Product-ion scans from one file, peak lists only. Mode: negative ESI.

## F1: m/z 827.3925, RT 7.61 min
[827.3923,999]

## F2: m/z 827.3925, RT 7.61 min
[510.1564,999]
[689.2503,165]
[441.0854,150]
[758.3194,85]
[511.1595,78]
[413.0903,71]
[177.0922,53]
[579.2265,52]
[305.0691,51]
[336.1253,48]
[482.1610,46]
[397.0938,45]
[202.0788,41]

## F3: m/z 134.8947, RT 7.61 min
[134.8948,999]
[134.8681,26]
[134.9218,6]
[134.9158,6]

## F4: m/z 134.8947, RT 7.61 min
[134.8950,999]
[134.8667,105]
[135.0425,24]

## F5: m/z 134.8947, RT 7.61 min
[134.8948,999]
[134.8663,133]
[135.0424,34]

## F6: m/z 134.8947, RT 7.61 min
[134.8949,999]
[134.8662,182]
[135.0424,44]

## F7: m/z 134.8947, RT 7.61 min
[134.8949,999]
[134.8661,244]
[135.0424,58]

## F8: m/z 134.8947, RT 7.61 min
[134.8949,999]
[134.8685,19]
[134.9220,7]
[134.9159,6]
[134.9394,6]

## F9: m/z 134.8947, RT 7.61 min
[134.8949,999]
[134.8679,34]
[134.9219,6]
[134.9157,5]
[135.0424,5]

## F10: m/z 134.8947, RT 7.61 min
[134.8949,999]
[134.8680,32]
[134.9220,7]
[135.0425,6]
[134.9157,5]
[134.9390,5]

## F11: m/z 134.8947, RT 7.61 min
[134.8949,999]
[134.8662,40]
[134.9159,6]

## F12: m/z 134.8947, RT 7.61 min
[134.8948,999]
[134.8677,39]
[135.0427,8]
[134.9220,7]
